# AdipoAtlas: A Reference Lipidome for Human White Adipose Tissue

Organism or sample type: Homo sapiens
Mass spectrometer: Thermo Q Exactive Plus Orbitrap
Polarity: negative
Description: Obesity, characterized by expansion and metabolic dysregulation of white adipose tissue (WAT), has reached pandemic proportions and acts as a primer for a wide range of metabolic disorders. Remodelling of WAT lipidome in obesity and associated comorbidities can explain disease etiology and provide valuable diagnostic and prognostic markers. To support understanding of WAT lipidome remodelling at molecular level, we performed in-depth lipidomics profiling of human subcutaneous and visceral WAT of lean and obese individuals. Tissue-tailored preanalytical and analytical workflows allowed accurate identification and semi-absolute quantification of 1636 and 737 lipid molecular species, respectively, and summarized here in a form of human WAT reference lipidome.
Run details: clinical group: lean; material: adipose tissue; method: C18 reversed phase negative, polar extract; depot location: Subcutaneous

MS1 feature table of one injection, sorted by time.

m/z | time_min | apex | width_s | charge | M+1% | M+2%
116.928 | 0.50 | 6.7e5 | 2 | - | - | -
224.908 | 0.50 | 3.7e5 | 2 | - | - | -
297.827 | 0.50 | 3.7e5 | 2 | - | - | -
136.862 | 0.50 | 3.3e5 | 2 | - | - | -
196.885 | 0.50 | 2.8e5 | 2 | - | - | -
324.846 | 0.50 | 2.8e5 | 2 | - | - | -
203.936 | 0.50 | 2.7e5 | 2 | - | - | -
197.889 | 0.50 | 2.7e5 | 2 | - | - | -
115.920 | 0.50 | 2.2e5 | 2 | - | - | -
153.900 | 0.50 | 1.4e5 | 3 | - | - | -
118.041 | 0.50 | 1.3e5 | 8 | - | - | -
152.895 | 0.50 | 1.1e5 | 3 | - | - | -
199.887 | 0.50 | 7.9e4 | 11 | - | - | -
153.997 | 0.50 | 7.6e4 | 2 | - | - | -
141.001 | 0.50 | 6.9e4 | 5 | - | - | -
211.062 | 0.50 | 6.5e4 | 3 | - | - | -
281.248 | 0.50 | 5.5e4 | 3 | - | - | -
103.920 | 0.51 | 9.8e5 | 2 | - | - | -
340.854 | 0.51 | 9.8e5 | 2 | - | - | -
628.718 | 0.51 | 9.6e5 | 2 | 1 | 25 | 28
481.791 | 0.51 | 8.8e5 | 3 | - | - | -
552.723 | 0.51 | 8.1e5 | 2 | 1 | 42 | -
424.783 | 0.51 | 7.6e5 | 2 | - | - | -
136.910 | 0.51 | 7.0e5 | 10 | - | - | -
264.873 | 0.51 | 6.7e5 | 3 | - | - | -
163.928 | 0.51 | 6.7e5 | 3 | - | - | -
101.952 | 0.51 | 6.5e5 | 3 | - | - | -
325.854 | 0.51 | 6.3e5 | 3 | - | - | -
103.949 | 0.51 | 6.3e5 | 2 | 1 | 12 | -
700.648 | 0.51 | 6.1e5 | 2 | 1 | 21 | 32
321.872 | 0.51 | 5.8e5 | 2 | - | - | -
187.941 | 0.51 | 5.8e5 | 2 | - | - | -
148.918 | 0.51 | 5.4e5 | 3 | - | - | -
352.853 | 0.51 | 5.4e5 | 3 | - | - | -
305.860 | 0.51 | 5.2e5 | 3 | - | - | -
406.793 | 0.51 | 5.0e5 | 2 | - | - | -
350.910 | 0.51 | 4.2e5 | 3 | - | - | -
434.756 | 0.51 | 4.1e5 | 2 | - | - | -
100.904 | 0.51 | 3.9e5 | 4 | - | - | -
309.864 | 0.51 | 3.9e5 | 2 | - | - | -
486.784 | 0.51 | 3.6e5 | 3 | - | - | -
298.834 | 0.51 | 3.6e5 | 8 | - | - | -
240.910 | 0.51 | 3.6e5 | 2 | - | - | -
348.859 | 0.51 | 3.3e5 | 2 | - | - | -
436.754 | 0.51 | 2.9e5 | 2 | - | - | -
774.649 | 0.51 | 2.8e5 | 2 | - | - | -
260.862 | 0.51 | 2.7e5 | 2 | - | - | -
312.859 | 0.51 | 2.7e5 | 2 | - | - | -
333.866 | 0.51 | 2.6e5 | 2 | - | - | -
626.723 | 0.51 | 2.5e5 | 2 | - | - | -
194.924 | 0.51 | 2.5e5 | 3 | - | - | -
179.936 | 0.51 | 2.4e5 | 5 | - | - | -
404.846 | 0.51 | 2.4e5 | 10 | - | - | -
340.835 | 0.51 | 2.4e5 | 3 | - | - | -
263.866 | 0.51 | 2.3e5 | 2 | - | - | -
138.907 | 0.51 | 2.1e5 | 11 | - | - | -
698.653 | 0.51 | 2.1e5 | 2 | 1 | 48 | -
332.868 | 0.51 | 2.1e5 | 2 | - | - | -
339.856 | 0.51 | 2.0e5 | 3 | 1 | 24 | -
394.793 | 0.51 | 1.9e5 | 2 | - | - | -
351.853 | 0.51 | 1.9e5 | 3 | - | - | -
304.869 | 0.51 | 1.9e5 | 2 | - | - | -
142.896 | 0.51 | 1.9e5 | 4 | - | - | -
232.931 | 0.51 | 1.8e5 | 2 | - | - | -
421.796 | 0.51 | 1.8e5 | 2 | - | - | -
104.929 | 0.51 | 1.7e5 | 2 | - | - | -
627.722 | 0.51 | 1.7e5 | 2 | - | - | -
294.869 | 0.51 | 1.7e5 | 2 | - | - | -
422.787 | 0.51 | 1.6e5 | 2 | - | - | -
407.791 | 0.51 | 1.6e5 | 3 | - | - | -
776.649 | 0.51 | 1.5e5 | 2 | - | - | -
412.784 | 0.51 | 1.5e5 | 2 | - | - | -
150.934 | 0.51 | 1.5e5 | 3 | - | - | -
101.940 | 0.51 | 1.4e5 | 2 | - | - | -
316.869 | 0.51 | 1.4e5 | 2 | - | - | -
670.657 | 0.51 | 1.4e5 | 2 | - | - | -
632.714 | 0.51 | 1.3e5 | 2 | - | - | -
104.928 | 0.51 | 1.3e5 | 3 | - | - | -
444.785 | 0.51 | 1.3e5 | 2 | - | - | -
438.835 | 0.51 | 1.3e5 | 2 | - | - | -
386.841 | 0.51 | 1.3e5 | 4 | - | - | -
172.007 | 0.51 | 1.3e5 | 20 | - | - | -
362.875 | 0.51 | 1.2e5 | 3 | - | - | -
162.878 | 0.51 | 1.2e5 | 2 | - | - | -
274.858 | 0.51 | 1.1e5 | 3 | - | - | -
349.867 | 0.51 | 1.1e5 | 3 | - | - | -
494.788 | 0.51 | 1.0e5 | 3 | - | - | -
290.873 | 0.51 | 9.9e4 | 2 | - | - | -
456.794 | 0.51 | 9.8e4 | 3 | - | - | -
342.815 | 0.51 | 9.7e4 | 7 | - | - | -
355.848 | 0.51 | 9.1e4 | 3 | - | - | -
157.931 | 0.51 | 9.1e4 | 2 | - | - | -
496.788 | 0.51 | 9.1e4 | 4 | - | - | -
323.858 | 0.51 | 8.9e4 | 2 | - | - | -
291.872 | 0.51 | 8.9e4 | 3 | - | - | -
143.952 | 0.51 | 8.6e4 | 2 | - | - | -
162.933 | 0.51 | 8.5e4 | 3 | - | - | -
150.916 | 0.51 | 8.5e4 | 3 | - | - | -
229.937 | 0.51 | 8.1e4 | 3 | - | - | -
149.936 | 0.51 | 8.0e4 | 3 | - | - | -
210.876 | 0.51 | 7.8e4 | 2 | - | - | -
157.087 | 0.51 | 7.8e4 | 16 | - | - | -
626.648 | 0.51 | 7.6e4 | 2 | - | - | -
350.857 | 0.51 | 7.4e4 | 3 | - | - | -
488.783 | 0.51 | 7.4e4 | 3 | - | - | -
205.923 | 0.51 | 7.3e4 | 3 | - | - | -
309.860 | 0.51 | 7.2e4 | 3 | - | - | -
254.826 | 0.51 | 7.0e4 | 4 | - | - | -
250.858 | 0.51 | 6.6e4 | 3 | - | - | -
324.858 | 0.51 | 6.4e4 | 4 | - | - | -
342.852 | 0.51 | 6.3e4 | 2 | - | - | -
465.786 | 0.51 | 6.1e4 | 4 | - | - | -
656.714 | 0.51 | 6.0e4 | 4 | - | - | -
778.645 | 0.51 | 5.9e4 | 2 | - | - | -
654.643 | 0.51 | 5.6e4 | 3 | - | - | -
597.720 | 0.51 | 5.6e4 | 4 | - | - | -
161.933 | 0.51 | 5.5e4 | 3 | - | - | -
118.943 | 0.51 | 5.4e4 | 6 | - | - | -
611.716 | 0.51 | 5.3e4 | 4 | - | - | -
254.865 | 0.51 | 5.2e4 | 4 | - | - | -
512.707 | 0.51 | 5.2e4 | 4 | - | - | -
172.958 | 0.51 | 5.0e4 | 3 | - | - | -
217.860 | 0.51 | 4.9e4 | 4 | - | - | -
311.851 | 0.51 | 4.5e4 | 8 | - | - | -
224.038 | 0.51 | 4.3e4 | 15 | - | - | -
186.003 | 0.51 | 4.3e4 | 16 | - | - | -
511.791 | 0.51 | 4.1e4 | 6 | - | - | -
278.873 | 0.51 | 4.1e4 | 3 | - | - | -
453.786 | 0.52 | 7.8e5 | 5 | 1 | 9 | 11
145.930 | 0.52 | 6.9e5 | 4 | 1 | 14 | -
143.939 | 0.52 | 6.7e5 | 3 | - | - | -
163.941 | 0.52 | 6.5e5 | 5 | - | - | -
187.928 | 0.52 | 5.4e5 | 3 | - | - | -
239.903 | 0.52 | 5.0e5 | 4 | - | - | -
280.868 | 0.52 | 4.6e5 | 3 | - | - | -
121.029 | 0.52 | 4.3e5 | 6 | - | - | -
498.783 | 0.52 | 3.9e5 | 3 | - | - | -
333.859 | 0.52 | 3.3e5 | 2 | - | - | -
205.935 | 0.52 | 3.3e5 | 5 | - | - | -
672.653 | 0.52 | 2.9e5 | 2 | 1 | 31 | 26
278.853 | 0.52 | 2.1e5 | 2 | - | - | -
236.926 | 0.52 | 2.0e5 | 3 | - | - | -
161.925 | 0.52 | 2.0e5 | 3 | - | - | -
395.780 | 0.52 | 1.8e5 | 4 | - | - | -
451.790 | 0.52 | 1.8e5 | 3 | - | - | -
558.713 | 0.52 | 1.7e5 | 3 | - | - | -
247.982 | 0.52 | 1.5e5 | 4 | - | - | -
208.931 | 0.52 | 1.5e5 | 4 | - | - | -
344.852 | 0.52 | 1.5e5 | 2 | - | - | -
325.833 | 0.52 | 1.5e5 | 7 | - | - | -
300.832 | 0.52 | 1.4e5 | 7 | - | - | -
586.708 | 0.52 | 1.4e5 | 3 | - | - | -
658.638 | 0.52 | 1.3e5 | 3 | - | - | -
285.908 | 0.52 | 1.3e5 | 4 | - | - | -
918.508 | 0.52 | 1.3e5 | 2 | - | - | -
550.726 | 0.52 | 1.3e5 | 2 | - | - | -
360.756 | 0.52 | 1.2e5 | 2 | - | - | -
221.983 | 0.52 | 1.2e5 | 4 | - | - | -
804.567 | 0.52 | 1.2e5 | 2 | - | - | -
309.856 | 0.52 | 1.1e5 | 10 | - | - | -
413.791 | 0.52 | 1.0e5 | 3 | - | - | -
772.578 | 0.52 | 9.3e4 | 3 | - | - | -
288.826 | 0.52 | 9.1e4 | 2 | - | - | -
279.861 | 0.52 | 8.2e4 | 3 | - | - | -
469.780 | 0.52 | 8.2e4 | 3 | - | - | -
525.715 | 0.52 | 8.0e4 | 3 | - | - | -
296.839 | 0.52 | 7.9e4 | 3 | - | - | -
162.983 | 0.52 | 7.1e4 | 5 | - | - | -
570.713 | 0.52 | 6.6e4 | 2 | - | - | -
105.936 | 0.52 | 6.4e4 | 3 | - | - | -
582.713 | 0.52 | 5.8e4 | 3 | - | - | -
704.644 | 0.52 | 5.8e4 | 2 | - | - | -
601.716 | 0.52 | 5.6e4 | 2 | - | - | -
176.961 | 0.52 | 5.4e4 | 7 | - | - | -
124.955 | 0.52 | 4.8e4 | 8 | - | - | -
157.123 | 0.52 | 4.2e4 | 5 | - | - | -
119.939 | 0.52 | 4.2e4 | 3 | - | - | -
584.713 | 0.52 | 4.1e4 | 2 | - | - | -
318.854 | 0.52 | 3.9e4 | 3 | - | - | -
180.973 | 0.53 | 5.6e5 | 9 | - | - | -
622.705 | 0.53 | 2.3e5 | 6 | 1 | 30 | 34
599.716 | 0.53 | 2.0e5 | 4 | - | - | -
134.988 | 0.53 | 1.9e5 | 19 | - | - | -
660.708 | 0.53 | 1.8e5 | 3 | - | - | -
226.054 | 0.53 | 1.4e5 | 16 | - | - | -
205.988 | 0.53 | 1.2e5 | 4 | - | - | -
123.009 | 0.53 | 1.2e5 | 15 | - | - | -
544.689 | 0.53 | 1.1e5 | 4 | - | - | -
768.635 | 0.53 | 9.7e4 | 3 | - | - | -
474.756 | 0.53 | 9.2e4 | 3 | - | - | -
252.916 | 0.53 | 8.7e4 | 8 | - | - | -
224.921 | 0.53 | 8.5e4 | 7 | - | - | -
441.785 | 0.53 | 8.1e4 | 4 | - | - | -
541.710 | 0.53 | 7.8e4 | 4 | - | - | -
620.710 | 0.53 | 7.7e4 | 4 | - | - | -
703.635 | 0.53 | 6.6e4 | 3 | - | - | -
817.576 | 0.53 | 6.5e4 | 2 | - | - | -
305.082 | 0.53 | 6.4e4 | 3 | - | - | -
629.635 | 0.53 | 5.9e4 | 3 | - | - | -
546.687 | 0.53 | 5.5e4 | 3 | - | - | -
117.055 | 0.53 | 5.3e4 | 10 | - | - | -
139.897 | 0.53 | 5.1e4 | 4 | - | - | -
450.838 | 0.53 | 5.1e4 | 7 | - | - | -
111.009 | 0.53 | 4.7e4 | 13 | - | - | -
414.754 | 0.53 | 4.3e4 | 6 | - | - | -
346.849 | 0.53 | 4.2e4 | 5 | - | - | -
226.898 | 0.53 | 3.7e4 | 9 | - | - | -
612.746 | 0.53 | 1.1e5 | 5 | - | - | -
770.636 | 0.53 | 3.9e4 | 5 | - | - | -
134.866 | 0.54 | 7.6e5 | 18 | - | - | -
667.703 | 0.54 | 7.6e4 | 4 | - | - | -
223.902 | 0.54 | 7.0e4 | 20 | - | - | -
334.824 | 0.54 | 4.2e4 | 7 | - | - | -
197.902 | 0.55 | 4.6e5 | 20 | - | - | -
476.775 | 0.55 | 4.2e5 | 7 | - | - | -
199.899 | 0.55 | 1.6e5 | 21 | - | - | -
152.978 | 0.55 | 1.2e5 | 22 | - | - | -
180.982 | 0.55 | 9.3e4 | 20 | - | - | -
135.902 | 0.55 | 9.1e4 | 8 | - | - | -
185.010 | 0.55 | 7.0e4 | 12 | - | - | -
538.746 | 0.55 | 7.0e4 | 6 | - | - | -
474.780 | 0.55 | 6.7e4 | 8 | - | - | -
308.860 | 0.55 | 6.2e4 | 5 | - | - | -
122.025 | 0.55 | 4.1e4 | 14 | - | - | -
227.894 | 0.56 | 3.5e5 | 21 | - | - | -
123.902 | 0.56 | 2.6e5 | 21 | - | - | -
521.773 | 0.56 | 2.6e5 | 8 | - | - | -
466.816 | 0.56 | 2.5e5 | 9 | - | - | -
179.981 | 0.56 | 2.2e5 | 20 | - | - | -
618.763 | 0.56 | 1.2e5 | 8 | - | - | -
492.770 | 0.56 | 9.6e4 | 6 | - | - | -
478.776 | 0.56 | 8.7e4 | 9 | - | - | -
153.912 | 0.56 | 7.6e4 | 12 | - | - | -
620.764 | 0.56 | 4.3e4 | 9 | - | - | -
475.778 | 0.56 | 4.2e4 | 7 | - | - | -
690.693 | 0.56 | 4.1e4 | 5 | - | - | -
228.070 | 0.57 | 4.5e5 | 28 | 1 | 12 | -
316.801 | 0.57 | 1.5e5 | 11 | - | - | -
376.851 | 0.57 | 8.9e4 | 10 | - | - | -
241.946 | 0.57 | 6.6e4 | 17 | - | - | -
519.778 | 0.57 | 6.3e4 | 6 | - | - | -
396.837 | 0.57 | 6.1e4 | 7 | - | - | -
606.733 | 0.57 | 5.4e4 | 7 | - | - | -
544.763 | 0.57 | 5.1e4 | 6 | - | - | -
112.004 | 0.57 | 3.8e4 | 22 | - | - | -
184.007 | 0.58 | 9.1e5 | 15 | - | - | -
109.029 | 0.58 | 7.8e4 | 17 | - | - | -
124.004 | 0.58 | 6.8e4 | 33 | - | - | -
589.760 | 0.58 | 6.7e4 | 9 | - | - | -
523.773 | 0.58 | 5.0e4 | 7 | - | - | -
127.040 | 0.58 | 4.3e4 | 22 | - | - | -
242.887 | 0.58 | 4.1e4 | 11 | - | - | -
375.843 | 0.59 | 2.2e5 | 12 | - | - | -
304.908 | 0.59 | 1.8e5 | 19 | 1 | 16 | 16
318.798 | 0.59 | 1.1e5 | 9 | - | - | -
125.899 | 0.59 | 8.9e4 | 20 | - | - | -
221.024 | 0.59 | 8.6e4 | 19 | - | - | -
437.813 | 0.59 | 7.6e4 | 8 | - | - | -
101.024 | 0.59 | 7.3e4 | 19 | - | - | -
466.746 | 0.59 | 5.6e4 | 7 | - | - | -
470.838 | 0.59 | 5.5e4 | 9 | - | - | -
373.848 | 0.59 | 4.1e4 | 12 | - | - | -
443.757 | 0.59 | 3.7e4 | 7 | - | - | -
318.895 | 0.59 | 3.7e4 | 18 | - | - | -
472.833 | 0.60 | 3.1e5 | 13 | - | - | -
239.949 | 0.60 | 1.9e5 | 20 | - | - | -
534.803 | 0.60 | 1.6e5 | 11 | - | - | -
406.846 | 0.60 | 5.2e4 | 19 | - | - | -
294.880 | 0.60 | 4.0e4 | 18 | - | - | -
318.891 | 0.60 | 4.5e4 | 14 | - | - | -
258.915 | 0.61 | 3.4e5 | 21 | - | - | -
278.902 | 0.61 | 6.8e4 | 22 | - | - | -
505.801 | 0.61 | 6.8e4 | 15 | - | - | -
524.775 | 0.62 | 4.6e4 | 14 | - | - | -
320.886 | 0.63 | 5.3e5 | 23 | 1 | 6 | -
150.983 | 0.63 | 3.1e5 | 21 | - | - | -
236.759 | 0.63 | 1.6e5 | 19 | - | - | -
443.830 | 0.63 | 1.6e5 | 16 | - | - | -
420.841 | 0.63 | 8.2e4 | 15 | - | - | -
602.791 | 0.63 | 6.8e4 | 18 | - | - | -
122.894 | 0.63 | 6.1e4 | 24 | - | - | -
474.833 | 0.63 | 5.3e4 | 19 | - | - | -
176.979 | 0.63 | 3.9e4 | 22 | - | - | -
232.764 | 0.64 | 8.5e5 | 20 | - | - | -
230.766 | 0.64 | 5.5e5 | 20 | - | - | -
234.761 | 0.64 | 5.0e5 | 20 | - | - | -
511.818 | 0.64 | 4.9e4 | 15 | - | - | -
275.906 | 0.64 | 4.0e4 | 20 | - | - | -
670.779 | 0.64 | 3.8e4 | 11 | - | - | -
462.805 | 0.66 | 7.0e4 | 17 | - | - | -
112.999 | 0.66 | 6.2e4 | 25 | - | - | -
346.890 | 0.66 | 4.5e4 | 18 | - | - | -
334.657 | 0.66 | 4.1e4 | 18 | - | - | -
187.861 | 0.67 | 8.5e4 | 19 | - | - | -
189.858 | 0.67 | 5.8e4 | 18 | - | - | -
291.883 | 0.67 | 4.4e4 | 19 | - | - | -
198.803 | 0.68 | 4.8e4 | 5 | - | - | -
322.886 | 0.68 | 4.4e4 | 18 | - | - | -
365.883 | 0.68 | 3.7e4 | 18 | - | - | -
160.976 | 0.69 | 4.5e4 | 20 | - | - | -
456.861 | 0.70 | 1.1e5 | 17 | - | - | -
371.901 | 0.70 | 7.0e4 | 17 | - | - | -
388.873 | 0.71 | 1.9e5 | 18 | - | - | -
176.962 | 0.71 | 6.4e4 | 18 | - | - | -
332.660 | 0.71 | 6.4e4 | 18 | - | - | -
359.871 | 0.71 | 4.4e4 | 17 | - | - | -
540.821 | 0.72 | 8.7e4 | 16 | - | - | -
330.662 | 0.72 | 6.0e4 | 18 | - | - | -
378.845 | 0.72 | 3.7e4 | 16 | - | - | -
146.961 | 0.74 | 1.4e5 | 21 | - | - | -
125.873 | 0.75 | 2.7e5 | 20 | - | - | -
187.873 | 0.75 | 8.7e4 | 21 | - | - | -
310.857 | 0.75 | 8.5e4 | 18 | - | - | -
524.848 | 0.75 | 6.5e4 | 16 | - | - | -
198.803 | 0.75 | 3.6e4 | 7 | - | - | -
127.870 | 0.76 | 1.8e5 | 20 | - | - | -
164.927 | 0.76 | 9.4e4 | 16 | - | - | -
219.862 | 0.76 | 8.4e4 | 19 | - | - | -
213.873 | 0.76 | 5.2e4 | 13 | - | - | -
222.984 | 0.76 | 5.0e4 | 19 | - | - | -
189.870 | 0.77 | 5.8e4 | 20 | - | - | -
148.939 | 0.77 | 4.3e4 | 12 | - | - | -
215.868 | 0.78 | 5.8e5 | 21 | 1 | 3 | 67
332.859 | 0.79 | 3.8e4 | 17 | - | - | -
117.019 | 0.79 | 4.0e4 | 23 | - | - | -
130.983 | 0.79 | 3.8e4 | 21 | - | - | -
288.936 | 0.80 | 4.7e4 | 16 | - | - | -
427.858 | 0.81 | 4.4e4 | 12 | - | - | -
198.803 | 0.82 | 3.9e4 | 5 | - | - | -
240.911 | 0.84 | 5.2e4 | 4 | - | - | -
191.946 | 0.85 | 5.0e4 | 15 | - | - | -
317.880 | 0.85 | 4.2e4 | 4 | - | - | -
372.901 | 0.85 | 4.1e4 | 13 | - | - | -
112.985 | 0.85 | 8.0e5 | 18 | - | - | -
239.903 | 0.85 | 2.3e5 | 5 | - | - | -
229.874 | 0.85 | 2.1e5 | 5 | - | - | -
228.960 | 0.85 | 1.8e5 | 5 | - | - | -
304.914 | 0.85 | 1.1e5 | 15 | - | - | -
210.949 | 0.85 | 9.0e4 | 5 | - | - | -
285.908 | 0.85 | 6.8e4 | 5 | - | - | -
288.927 | 0.85 | 5.7e4 | 4 | - | - | -
257.913 | 0.85 | 5.5e4 | 5 | - | - | -
116.928 | 0.86 | 8.9e5 | 18 | - | - | -
256.955 | 0.86 | 5.0e5 | 5 | - | - | -
242.943 | 0.86 | 3.2e5 | 16 | - | - | -
172.958 | 0.86 | 2.1e5 | 6 | - | - | -
219.845 | 0.86 | 9.9e4 | 5 | - | - | -
231.871 | 0.86 | 7.7e4 | 5 | - | - | -
275.879 | 0.86 | 6.8e4 | 5 | - | - | -
232.924 | 0.86 | 6.4e4 | 5 | - | - | -
265.851 | 0.86 | 4.6e4 | 5 | - | - | -
218.963 | 0.86 | 4.0e4 | 6 | - | - | -
267.848 | 0.86 | 3.8e4 | 4 | - | - | -
272.882 | 0.86 | 3.7e4 | 4 | - | - | -
154.947 | 0.86 | 3.7e4 | 5 | - | - | -
326.903 | 0.87 | 3.5e5 | 20 | - | - | -
310.931 | 0.87 | 1.8e5 | 13 | - | - | -
221.842 | 0.87 | 6.8e4 | 5 | - | - | -
411.881 | 0.87 | 4.4e4 | 16 | - | - | -
592.836 | 0.87 | 4.0e4 | 5 | - | - | -
378.918 | 0.88 | 1.9e5 | 3 | - | - | -
316.874 | 0.88 | 1.5e5 | 3 | - | - | -
514.893 | 0.88 | 1.3e5 | 4 | - | - | -
446.905 | 0.88 | 1.2e5 | 2 | - | - | -
582.880 | 0.88 | 9.1e4 | 2 | - | - | -
396.890 | 0.88 | 8.8e4 | 2 | - | - | -
452.849 | 0.88 | 6.4e4 | 10 | - | - | -
248.887 | 0.88 | 6.4e4 | 4 | - | - | -
374.833 | 0.88 | 5.9e4 | 4 | - | - | -
174.865 | 0.88 | 5.1e4 | 5 | - | - | -
318.871 | 0.88 | 5.0e4 | 4 | - | - | -
368.889 | 0.88 | 5.0e4 | 3 | - | - | -
650.868 | 0.88 | 4.8e4 | 2 | - | - | -
392.895 | 0.88 | 4.6e4 | 3 | - | - | -
433.875 | 0.88 | 3.7e4 | 4 | - | - | -
160.842 | 0.89 | 6.5e5 | 5 | - | - | -
384.862 | 0.89 | 2.3e5 | 3 | - | - | -
205.839 | 0.89 | 2.2e5 | 4 | - | - | -
164.836 | 0.89 | 2.2e5 | 4 | - | - | -
207.836 | 0.89 | 2.1e5 | 4 | - | - | -
598.853 | 0.89 | 9.4e4 | 2 | - | - | -
209.834 | 0.89 | 7.0e4 | 3 | - | - | -
386.858 | 0.89 | 6.3e4 | 4 | - | - | -
666.840 | 0.89 | 5.0e4 | 3 | - | - | -
520.836 | 0.89 | 5.0e4 | 6 | - | - | -
504.864 | 0.89 | 3.9e4 | 3 | - | - | -
158.846 | 0.89 | 3.8e4 | 3 | - | - | -
162.839 | 0.90 | 6.0e5 | 5 | - | - | -
170.871 | 0.90 | 4.0e5 | 6 | - | - | -
172.868 | 0.90 | 2.6e5 | 5 | - | - | -
128.878 | 0.90 | 2.4e5 | 5 | - | - | -
130.875 | 0.90 | 3.8e4 | 7 | - | - | -
136.863 | 0.91 | 8.9e5 | 15 | - | - | -
126.881 | 0.91 | 4.2e5 | 6 | - | - | -
138.860 | 0.92 | 1.6e5 | 15 | - | - | -
134.894 | 0.92 | 1.3e5 | 8 | - | - | -
169.868 | 0.92 | 4.2e4 | 4 | - | - | -
167.871 | 0.92 | 6.5e4 | 5 | - | - | -
178.815 | 0.93 | 9.1e5 | 12 | - | - | -
176.817 | 0.93 | 7.5e5 | 6 | - | - | -
